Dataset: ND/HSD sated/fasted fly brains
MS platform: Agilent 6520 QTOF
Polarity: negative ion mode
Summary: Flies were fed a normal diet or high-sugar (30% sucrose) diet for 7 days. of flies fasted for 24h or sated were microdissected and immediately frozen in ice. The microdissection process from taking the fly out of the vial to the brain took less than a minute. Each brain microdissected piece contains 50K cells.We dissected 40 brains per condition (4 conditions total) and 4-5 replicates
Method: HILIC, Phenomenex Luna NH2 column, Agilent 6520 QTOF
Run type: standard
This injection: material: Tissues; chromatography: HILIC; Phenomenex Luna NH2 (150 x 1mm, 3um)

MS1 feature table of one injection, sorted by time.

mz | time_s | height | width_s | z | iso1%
352.854 | 383 | 7.0e2 | 14 | - | -
337.900 | 383 | 6.7e2 | 12 | - | -
335.897 | 383 | 6.0e2 | 9 | - | -
270.882 | 384 | 1.3e3 | 7 | - | -
213.186 | 384 | 1.2e3 | 19 | - | -
447.137 | 385 | 8.0e2 | 8 | - | -
304.235 | 386 | 7.2e2 | 37 | - | -
284.266 | 386 | 5.4e2 | 17 | - | -
177.037 | 387 | 1.0e3 | 14 | - | -
396.860 | 387 | 6.3e2 | 31 | - | -
447.132 | 388 | 1.1e3 | 31 | - | -
312.909 | 388 | 6.2e2 | 7 | - | -
150.935 | 389 | 9.7e2 | 26 | - | -
605.996 | 391 | 7.6e2 | 15 | - | -
358.876 | 391 | 7.5e2 | 18 | - | -
209.065 | 392 | 6.5e2 | 13 | - | -
314.902 | 392 | 5.4e2 | 21 | - | -
204.911 | 393 | 7.2e2 | 33 | - | -
435.087 | 395 | 8.4e2 | 8 | - | -
135.971 | 396 | 1.1e3 | 34 | - | -
257.923 | 397 | 7.7e2 | 82 | - | -
807.990 | 398 | 6.0e2 | 48 | - | -
152.935 | 399 | 8.2e2 | 51 | - | -
257.926 | 399 | 5.9e2 | 12 | - | -
337.896 | 400 | 7.8e2 | 51 | - | -
265.147 | 400 | 7.0e2 | 29 | - | -
174.058 | 401 | 7.9e2 | 24 | - | -
261.058 | 402 | 7.5e2 | 28 | - | -
180.987 | 402 | 5.6e2 | 9 | - | -
447.138 | 403 | 6.7e2 | 7 | - | -
358.871 | 403 | 6.2e2 | 11 | - | -
352.854 | 405 | 7.1e2 | 27 | - | -
310.901 | 405 | 5.9e2 | 12 | - | -
261.061 | 406 | 8.7e2 | 6 | - | -
253.021 | 406 | 6.8e2 | 21 | - | -
256.237 | 406 | 5.9e2 | 8 | - | -
122.968 | 407 | 9.1e2 | 11 | - | -
254.904 | 407 | 9.1e2 | 35 | - | -
354.858 | 407 | 6.0e2 | 8 | - | -
176.928 | 408 | 1.2e3 | 59 | - | -
209.068 | 408 | 8.6e2 | 47 | - | -
354.852 | 408 | 7.2e2 | 34 | - | -
150.939 | 409 | 8.0e2 | 8 | - | -
209.935 | 409 | 5.3e2 | 7 | - | -
330.917 | 409 | 5.3e2 | 12 | - | -
395.190 | 410 | 7.3e2 | 18 | - | -
121.030 | 411 | 8.4e2 | 30 | - | -
230.912 | 413 | 6.4e2 | 14 | - | -
158.127 | 414 | 5.3e2 | 14 | - | -
358.878 | 415 | 6.9e2 | 27 | - | -
177.039 | 417 | 1.1e3 | 16 | - | -
335.898 | 417 | 6.6e2 | 22 | - | -
270.883 | 418 | 1.1e3 | 9 | - | -
254.958 | 418 | 8.6e2 | 29 | - | -
395.185 | 418 | 5.9e2 | 10 | - | -
150.936 | 419 | 6.6e2 | 8 | - | -
185.155 | 419 | 6.0e2 | 34 | - | -
234.921 | 420 | 1.2e3 | 45 | - | -
330.978 | 420 | 6.0e2 | 14 | - | -
121.028 | 421 | 8.0e2 | 6 | - | -
256.236 | 423 | 7.0e2 | 9 | - | -
230.985 | 423 | 6.6e2 | 14 | - | -
352.858 | 423 | 6.4e2 | 15 | - | -
396.862 | 423 | 5.9e2 | 10 | - | -
173.077 | 423 | 5.6e2 | 17 | - | -
193.054 | 424 | 1.3e3 | 51 | - | -
396.856 | 424 | 5.4e2 | 25 | - | -
212.915 | 426 | 6.4e2 | 12 | - | -
212.073 | 426 | 6.4e2 | 18 | - | -
285.043 | 427 | 9.0e2 | 9 | - | -
254.901 | 428 | 9.7e2 | 11 | - | -
706.995 | 428 | 6.7e2 | 27 | - | -
312.905 | 430 | 8.3e2 | 37 | - | -
261.058 | 431 | 6.9e2 | 10 | - | -
256.233 | 432 | 7.0e2 | 20 | - | -
265.150 | 432 | 5.7e2 | 12 | - | -
310.899 | 434 | 7.8e2 | 40 | - | -
150.933 | 434 | 5.4e2 | 6 | - | -
337.895 | 436 | 5.8e2 | 7 | - | -
727.993 | 436 | 5.6e2 | 67 | - | -
254.905 | 437 | 9.3e2 | 26 | - | -
209.934 | 437 | 5.6e2 | 18 | - | -
285.185 | 439 | 7.2e2 | 15 | - | -
352.855 | 439 | 6.8e2 | 9 | - | -
312.910 | 441 | 7.7e2 | 8 | - | -
152.932 | 441 | 6.9e2 | 9 | - | -
122.967 | 442 | 7.6e2 | 32 | - | -
983.994 | 444 | 1.4e3 | 14 | - | -
235.181 | 444 | 9.4e2 | 62 | - | -
794.008 | 444 | 9.1e2 | 5 | - | -
330.979 | 444 | 7.3e2 | 23 | - | -
119.135 | 444 | 6.5e2 | 5 | - | -
265.145 | 444 | 6.1e2 | 14 | - | -
212.910 | 444 | 5.9e2 | 11 | - | -
272.879 | 444 | 5.8e2 | 15 | - | -
691.968 | 445 | 8.8e2 | 5 | - | -
214.912 | 445 | 8.4e2 | 20 | - | -
204.912 | 446 | 8.0e2 | 78 | - | -
254.903 | 449 | 8.4e2 | 20 | - | -
235.179 | 449 | 5.9e2 | 4 | - | -
